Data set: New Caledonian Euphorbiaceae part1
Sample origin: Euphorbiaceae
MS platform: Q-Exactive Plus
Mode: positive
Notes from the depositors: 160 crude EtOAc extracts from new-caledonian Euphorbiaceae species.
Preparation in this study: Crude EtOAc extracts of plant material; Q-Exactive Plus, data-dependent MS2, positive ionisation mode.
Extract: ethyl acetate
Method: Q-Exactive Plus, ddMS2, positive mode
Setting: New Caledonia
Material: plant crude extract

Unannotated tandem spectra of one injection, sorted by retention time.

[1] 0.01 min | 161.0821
161.0821,999 120.0557,822 93.0451,631 68.0501,347 121.0640,264 119.0606,225 95.0609,200 96.0448,190 134.0711,187 64.0660,182 54.0346,133 79.0294,125 111.0555,109 92.0497,92 108.0558,85 64.0623,69 67.0298,60 69.0453,43 66.0345,33 107.0601,32 136.0505,29 105.0451,27 80.0498,25 94.0405,25 144.0565,22 105.0705,20

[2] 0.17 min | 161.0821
161.0821,999 120.0559,798 93.0451,742 68.0501,389 121.0639,324 96.0448,243 95.0606,213 134.0714,181 119.0601,164 92.0499,133 54.0345,123 79.0296,105 69.0453,95 107.0604,90 111.0552,80 108.0556,51 67.0296,46 136.0506,35 52.0188,28 105.0451,27 94.0530,26 115.0286,23

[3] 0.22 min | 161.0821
161.0821,999 120.0558,849 93.0451,690 68.0501,375 121.0638,268 96.0447,226 134.0715,209 95.0607,195 119.0605,186 79.0296,148 54.0345,119 111.0556,91 67.0298,80 92.0498,78 69.0452,73 107.0606,73 108.0560,58 94.0529,50 66.0344,43 94.0404,25 81.0451,23 105.0447,23 144.0553,23 136.0503,21 80.0499,20 78.0344,19 137.0583,17 146.0584,16

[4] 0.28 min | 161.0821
161.0821,999 120.0558,790 93.0451,646 68.0501,379 121.0638,287 96.0448,244 95.0607,234 134.0712,199 119.0605,188 79.0297,153 54.0345,139 92.0500,100 111.0553,86 108.0557,84 69.0452,76 67.0296,62 64.0406,60 107.0605,52 64.0432,43 105.0449,35 66.0344,31 64.0379,28 110.0602,25 78.0340,25 80.0500,23 64.0461,21 136.0505,19 94.0532,19

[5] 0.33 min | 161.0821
161.0821,999 120.0558,775 93.0451,652 68.0501,355 121.0640,231 134.0713,204 96.0447,198 95.0609,190 119.0605,190 79.0295,132 54.0346,120 92.0497,94 64.8989,90 111.0556,74 69.0452,68 108.0560,66 66.0344,51 136.0504,46 67.0297,45 107.0608,42 146.0582,23 94.0531,23 105.0454,22 80.0498,19 78.0345,16 52.0187,14 144.0558,14 94.0403,12

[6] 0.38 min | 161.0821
161.0822,999 120.0558,828 93.0451,631 68.0501,387 121.0638,275 96.0448,254 119.0605,222 95.0609,216 134.0712,191 92.0499,121 54.0345,111 79.0296,106 111.0554,104 108.0558,74 67.0296,69 69.0452,65 107.0608,56 105.0449,35 64.8999,34 64.9028,33 66.0344,24 136.0503,22 94.0402,20 110.0602,19 144.0557,16 69.0535,16 121.0392,15

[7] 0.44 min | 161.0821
161.0821,999 120.0558,862 93.0451,624 68.0501,426 121.0641,282 96.0448,225 95.0608,208 119.0605,193 134.0712,183 79.0296,115 54.0347,107 69.0453,94 108.0558,75 92.0497,71 111.0554,62 67.0296,58 94.0405,50 107.0605,49 105.0452,46 94.0532,28 79.0424,23 66.0345,22 144.0556,21 136.0509,18 121.0401,18 80.0375,17 80.0498,17 133.0510,16

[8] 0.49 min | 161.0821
161.0822,999 120.0557,812 93.0451,689 68.0500,342 121.0639,275 119.0605,261 96.0448,241 134.0713,227 95.0607,217 79.0295,135 54.0345,116 92.0499,114 69.0452,87 111.0554,75 108.0559,64 67.0296,62 66.0344,60 107.0608,34 94.0533,30 105.0450,30 136.0504,28 80.0497,27 78.0345,27 144.0558,20 52.0189,19 94.0401,17 103.0203,16 69.0535,16

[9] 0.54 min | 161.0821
161.0821,999 120.0558,785 93.0451,684 68.0500,343 121.0640,266 96.0448,258 119.0604,240 134.0712,195 95.0607,192 54.0346,140 79.0295,139 92.0498,106 111.0554,97 67.0296,70 105.0449,63 69.0454,60 107.0607,35 136.0505,35 108.0557,33 94.0533,33 66.0343,28 81.0449,22 52.0189,22 144.0560,22 79.0421,21 80.0502,21 105.0701,19 94.0405,19

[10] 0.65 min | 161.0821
161.0820,999 120.0557,838 93.0451,723 68.0501,376 121.0637,324 96.0448,232 119.0604,204 95.0606,203 134.0712,179 54.0345,131 79.0295,120 69.0453,99 111.0554,95 107.0604,91 92.0498,89 108.0557,83 67.0295,83 105.0451,27 66.0344,26 80.0498,25 144.0558,23 136.0499,21 121.0398,21 94.0527,21 94.0409,19 110.0603,19 78.0344,18

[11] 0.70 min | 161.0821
161.0822,999 120.0558,782 93.0452,648 68.0501,339 121.0639,260 96.0447,225 119.0605,194 95.0608,186 134.0713,172 54.0345,139 92.0500,123 79.0296,117 111.0554,77 69.0452,73 108.0560,66 67.0296,55 107.0607,53 66.0345,29 105.0451,25 94.0530,23 110.0606,22 136.0504,20 146.0590,19 144.0555,18 52.0188,18 80.0496,16 57.0454,16 94.0403,13

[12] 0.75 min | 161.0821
161.0821,999 120.0558,909 93.0451,715 68.0501,395 121.0638,312 96.0447,254 119.0607,212 95.0607,207 134.0715,198 79.0295,141 54.0345,131 111.0554,122 92.0498,95 108.0557,88 107.0606,69 67.0295,59 69.0452,58 64.9008,40 94.0530,37 136.0509,33 66.0344,31 57.0452,29 64.9037,27 94.0405,21 64.8979,20 64.9074,19 78.0341,19 110.0600,19

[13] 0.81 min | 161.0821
161.0821,999 120.0557,877 93.0451,669 68.0501,375 121.0638,265 96.0447,230 119.0606,230 95.0607,224 134.0712,210 79.0296,139 54.0346,135 92.0500,116 111.0555,94 69.0452,88 67.0296,73 108.0559,65 94.0402,31 105.0449,31 136.0503,31 107.0604,30 78.0341,27 94.0531,25 144.0559,24 110.0601,22 80.0500,21 66.0344,20 79.0418,19 81.0453,16

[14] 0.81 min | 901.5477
545.2161,999 573.2107,265 499.2106,237 529.2214,231 517.2215,219 546.2194,203 605.2365,116 555.2000,79 518.2260,57 527.2058,52 574.2137,51 530.2253,46 535.2326,46 473.1902,43 501.2337,43 500.2090,41 563.2262,40 69.0695,38 471.2162,28 562.2156,27 606.2399,26 577.2418,24 83.0856,24 489.1877,21 516.2137,20 97.1012,18 556.2041,17 528.2102,17

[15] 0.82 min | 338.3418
60.0452,999 69.0705,452 57.0707,389 83.0861,359 97.1017,355 71.0861,276 111.1174,230 72.0452,229 296.3318,197 338.3427,144 85.1019,135 55.0551,107 81.0706,51 147.1173,40 183.9533,31 57.9607,30

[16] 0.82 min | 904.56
547.2249,999 546.2221,970 531.2379,868 532.2429,457 545.2186,348 559.2349,303 515.2478,285 485.2348,284 574.2162,274 500.2185,270 575.2188,268 501.2233,256 530.2278,247 518.2275,240 519.2319,228 548.2281,215 560.2385,179 529.2210,141 504.2538,138 516.2529,135 499.2132,132 503.2465,127 486.2447,127 476.2617,120 517.2223,105 607.2470,103 606.2428,96 69.0705,89

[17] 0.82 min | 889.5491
533.2190,999 505.2239,364 611.2508,284 593.2404,280 551.2291,248 561.2142,232 534.2219,191 517.2236,185 523.2383,176 487.2142,122 552.2363,112 477.1889,107 506.2304,82 565.2455,76 69.0705,75 550.2198,70 579.2222,65 594.2437,63 562.2175,59 519.2040,51 610.2544,50 504.2165,49 461.1935,47 515.2054,47 501.1935,45 524.2410,43 612.2533,43 83.0861,41

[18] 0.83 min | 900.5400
545.2186,999 573.2133,275 517.2238,241 499.2130,238 529.2238,234 605.2394,131 555.2027,77 527.2082,54 535.2353,53 561.2128,49 473.1934,46 563.2289,44 69.0705,42 501.2343,41 562.2194,33 471.2187,27 516.2156,27 577.2447,26 518.2317,25 83.0860,25 500.1801,24 489.1900,20 97.1016,18 489.2303,17 623.2500,17 490.2345,16 593.2400,15 71.0861,14

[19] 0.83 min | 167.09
115.9643,999 117.9597,930 125.0823,457 116.9728,303 118.9675,288 133.9747,128 135.9702,127 84.9463,59 102.9567,57 104.9521,42 86.9415,37 167.0931,28 98.9618,27 100.9571,26 57.9355,26 74.9380,25 84.9604,20 76.9335,16 150.1024,15 134.9723,14 88.9530,14 124.0871,14 99.9492,14 97.9537,13 144.9703,13 138.0551,12 142.9753,12 126.0860,12

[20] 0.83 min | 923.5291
551.2054,999 552.2084,217 595.1949,214 645.2322,81 569.2166,77 601.2411,57 585.2104,46 596.1982,45 586.2177,45 627.2194,39 523.2119,30 525.2281,26 554.1957,21 547.2323,21 646.2386,18 567.1989,17 583.2335,17 572.2013,15 570.2159,14 602.2479,14 613.2038,13 541.2161,11 528.2138,11 571.1949,10 483.2159,10

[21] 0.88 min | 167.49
134.9198,999 79.0217,583 78.0139,360 152.9303,316 157.0109,235 61.0113,222 150.9510,215 62.9906,202 116.9093,186 90.9481,163 134.9560,148 114.9863,122 71.9299,113 115.9841,105 72.9376,96 62.0192,96 124.9898,74 123.9914,69 89.9403,60 152.9664,52 143.9671,51 117.9596,50 102.9481,47 139.0002,47 144.9879,46 81.0175,43 149.9431,42 141.0159,42

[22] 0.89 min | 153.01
123.0084,999 109.0111,600 79.0217,524 101.0137,377 63.0071,208 61.0113,205 148.9771,175 141.0160,158 122.9422,148 72.9377,140 130.9665,135 118.0162,129 71.9299,123 111.9686,122 150.9512,116 114.0031,108 90.9481,79 137.9288,75 70.9423,64 132.0135,64 139.0003,60 110.0190,55 134.9563,46 63.9984,41 140.9461,41 62.0146,40 124.0056,38 129.9787,35

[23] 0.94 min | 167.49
134.9197,999 79.0217,544 157.0109,374 152.9302,302 78.0139,295 61.0113,227 116.9093,168 150.9510,149 90.9481,148 62.9906,137 114.9863,125 134.9559,123 71.9299,117 72.9375,74 89.9402,69 141.0160,64 62.0191,61 123.9915,57 139.0005,53 143.9669,52 144.9877,49 102.9481,47 115.9843,47 108.0167,47 88.9531,39 124.9902,39 107.9507,38 152.9659,34

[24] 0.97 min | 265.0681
142.9504,999 265.0683,781 204.9660,315 61.0112,247 186.9401,185 79.0217,164 204.9491,126 205.9271,124 62.0191,79 176.9697,55 150.9512,45 247.0593,43 205.8853,31

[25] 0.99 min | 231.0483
85.9802,999 231.0484,202 114.0916,137 148.9702,52 84.9724,25 131.1179,22 213.1597,12 61.0113,12 216.0254,11 150.9510,10

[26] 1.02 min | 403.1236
163.0389,999 191.0338,690 135.0440,214 209.0443,211 63.9664,187 107.0494,123 85.0288,83 179.0334,79 125.0597,62 205.0496,57 164.0420,50 63.9630,29 151.0392,26 192.0376,24 227.0547,20 79.0545,19 127.0390,17 97.0286,16 108.8988,15 394.9094,13 188.2175,12 153.0551,12 218.7763,12 245.8703,12 149.0223,12 67.9727,10

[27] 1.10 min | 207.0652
189.0545,999 119.0493,211 147.0440,210 175.0388,111 177.0546,110 91.0546,98 190.0577,87 145.0284,86 207.0649,79 129.0335,52 179.0698,27 161.0596,25 79.0548,19 184.9691,19 107.0494,18 120.0527,13 205.0486,11 146.0356,10

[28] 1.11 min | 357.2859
227.1753,999 114.0915,896 244.2019,525 357.2859,480 340.2591,337 131.1179,296 209.1648,241 96.0812,146 339.2750,112 322.2490,112 226.1915,85 228.1787,60 113.1076,44 341.2632,30 245.2055,30 115.0948,30 69.0701,26 210.1485,19 115.0755,14 97.0652,11 228.1592,10

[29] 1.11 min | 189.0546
189.0545,999 129.0335,158 161.0597,105 144.9472,25 131.0488,17 79.0216,12 130.0372,9 118.0414,8

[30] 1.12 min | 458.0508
147.0440,999 189.0545,660 119.0492,254 234.9897,206 246.9691,133 165.0544,132 175.0390,125 287.9698,122 305.9816,92 273.9922,83 219.9817,79 215.9718,76 169.9659,72 300.9787,71 190.0591,71 161.0596,70 207.0653,52 91.0549,49 179.0698,34 148.0476,31 220.9887,31 288.9789,31 301.9850,29 264.9787,28 245.9969,28 187.9769,28 55.9350,27 185.9610,26

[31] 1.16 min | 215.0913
109.0650,999 151.0752,873 81.0703,663 133.0648,444 179.0701,344 137.0598,242 161.0596,212 123.0805,180 105.0702,172 95.0858,136 83.0494,73 152.0785,71 97.0289,67 71.0131,64 55.0548,62 93.0701,31 155.9545,29 197.0808,28 172.9889,26 79.0547,24 107.0861,24 110.0681,22 149.0595,22 69.0341,20 61.0113,18 180.0732,18 121.0645,18 95.0493,17

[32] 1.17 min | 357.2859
227.1753,999 114.0914,775 244.2020,510 357.2866,453 340.2600,318 131.1178,312 64.0443,192 96.0810,183 209.1642,157 339.2752,122 322.2489,112 64.0481,95 226.1911,42 227.1978,41 228.1787,35 61.0113,26 52.9871,22 268.8871,21 277.3477,20 341.2672,19 245.2059,19 88.0880,19 69.0704,18 195.8847,18

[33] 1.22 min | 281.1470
281.1470,999 153.0997,193 63.9660,125 174.9704,8 52.9689,7

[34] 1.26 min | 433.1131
107.0494,999 309.0747,388 165.0182,303 231.0289,287 219.0286,254 177.0183,252 281.0810,230 267.0653,194 239.0708,185 63.9118,170 301.0704,137 173.0230,134 249.0395,130 183.0284,127 261.0384,105 139.0391,104 215.0336,98 205.0490,97 191.0340,88 233.0451,72 63.9080,71 85.0288,66 351.0846,62 337.0695,61 283.0596,60 255.0645,59 243.0286,58 103.0392,56

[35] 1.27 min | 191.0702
159.0439,999 191.0701,639 131.0491,157 119.0856,87 160.0472,60 79.0547,48 132.0574,41 135.0802,36 61.0113,34 63.9610,30 91.0545,30 163.0752,28 95.0495,25 150.9510,25 77.0388,22 103.0545,22 149.0598,22 62.0191,20 107.0494,14 146.9458,14 105.0452,13 117.0702,12 79.0217,10

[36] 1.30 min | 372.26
89.0601,999 133.0858,373 294.9547,308 223.8904,79 211.9057,57 75.9671,50 67.9615,50 123.1280,49 95.0267,48

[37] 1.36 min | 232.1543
114.0915,999 214.1434,241 132.1019,168 55.0549,57 101.0600,56 96.0809,48 69.0703,40 115.0951,40 115.0754,39 83.0495,29 215.1470,20 97.0651,18 73.0652,16

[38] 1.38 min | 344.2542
114.0915,999 227.1751,357 131.1180,182 326.2439,158 327.2263,132 228.1592,123 244.2020,118 89.0601,87 96.0812,60 214.1437,37 69.0705,25 133.0858,25 115.0949,24 226.1918,24 228.1787,20 101.0597,13 244.2247,11

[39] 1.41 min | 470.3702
114.0915,999 227.1753,925 470.3702,573 357.2860,570 244.2019,539 209.1648,460 340.2592,459 322.2487,376 453.3430,293 452.3596,242 131.1180,228 96.0811,224 226.1912,213 339.2753,152 228.1593,136 113.1075,86 358.2899,80 435.3329,77 341.2668,58 228.1790,57 245.2054,45 323.2511,43 210.1685,42 454.3453,41 115.0944,32 210.1499,20 69.0703,18

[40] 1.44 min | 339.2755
339.2753,999 114.0915,286 227.1752,110 96.0811,99 209.1646,58 226.1916,28 113.1074,19 322.2490,17 131.1179,10 227.1956,7 69.0704,5

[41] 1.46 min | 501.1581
501.1568,999 64.0120,573 64.0158,160 317.0838,68 436.0883,60 411.3376,56 71.0816,50 63.9649,44

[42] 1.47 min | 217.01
157.0109,999 61.0113,126 69.0705,107 143.0703,103 139.0000,59 97.0652,50 125.0597,44 57.0341,27 199.0038,25 174.9849,24 158.0139,17

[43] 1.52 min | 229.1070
105.0701,999 151.0752,752 133.0647,527 165.0909,393 169.0857,375 179.0702,220 123.0806,185 95.0859,172 109.0649,123 211.0966,88 107.0858,81 81.0704,67 229.1063,64 95.0495,60 106.0731,55 197.0809,45 153.0908,45 141.0544,40 152.0786,40 61.0112,34 134.0679,34 166.0948,31 97.0654,30 121.0650,29 93.0704,28 79.0547,16 193.0853,13 141.0911,12

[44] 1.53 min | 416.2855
89.0601,999 133.0858,373 313.0076,36 223.2151,34 164.0508,33 87.0445,33 79.0221,32 194.1198,30

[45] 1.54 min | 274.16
151.9588,999 195.9488,886 133.9481,735 79.0217,641 90.9481,626 105.9174,612 117.9172,451 62.0191,423 61.0113,421 135.9278,420 118.9246,363 55.9351,225 72.9377,196 153.9383,193 165.9382,189 213.9595,169 240.8920,162 87.9068,151 186.9355,147 230.9080,138 197.9100,134 71.9299,79 102.9479,76 136.9351,74 123.9280,71 183.9490,71 212.8973,70 168.9251,69

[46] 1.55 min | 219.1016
189.0908,999 201.0909,446 174.0674,446 219.1011,400 192.9619,334 131.0854,288 159.0803,278 157.0647,224 157.0109,218 134.9560,215 159.0066,201 141.0696,181 150.9510,178 129.0700,140 186.0675,121 152.9665,100 175.0742,98 190.0942,98 61.0112,81 169.0646,80 158.0725,38 170.0720,33 131.0492,33 178.9461,32 202.0950,27 187.0741,26 191.1059,25 174.9510,25

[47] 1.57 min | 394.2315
394.2314,999 266.1837,287 267.1867,18 377.2051,18 63.9422,17 376.2190,11 264.1213,6 63.9386,5

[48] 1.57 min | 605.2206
605.2201,999 443.1671,853 427.1367,305 179.0704,185 442.1595,178 411.1416,132 444.1721,82 428.1444,82 185.0421,36 275.9913,21 257.0785,21 275.0900,20 224.8948,19 219.0158,18 173.9905,17 405.9456,16 101.9442,15 143.0193,14

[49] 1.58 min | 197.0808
109.0651,999 151.0753,802 81.0704,441 133.0648,312 123.0806,304 179.0702,301 137.0597,295 105.0702,220 95.0859,211 118.9249,138 151.0391,136 90.9481,129 161.0596,127 197.0811,105 55.0549,79 71.0133,74 61.0113,64 136.9355,62 93.0703,59 107.0857,59 167.0704,58 83.0495,57 134.9568,53 72.9378,49 105.9173,48 152.0788,47 79.0217,47 149.0598,45

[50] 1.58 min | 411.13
217.0471,999 203.0528,483 249.0733,387 179.0703,257 231.0631,200 185.0420,172 379.0953,80 109.0646,45 147.0414,44 218.0495,37 315.0353,34 329.0536,29 349.0888,28 114.0910,26 180.0727,24 250.0752,23 307.1390,20 306.6810,20 194.2069,20 225.7377,20 64.0281,19 155.9004,18

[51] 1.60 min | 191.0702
159.0440,999 191.0702,815 131.0492,286 103.0545,116 163.0753,81 119.0857,75 64.0099,58 135.0805,51 160.0471,50 79.0547,44 61.0114,43 150.9510,42 91.0548,36 105.0700,26 132.0562,26 62.0191,22 158.0360,21 149.0595,19 117.0698,19 77.0392,19 95.0494,18 146.9455,18 79.0218,17 148.0516,16 168.9618,15 131.0853,14
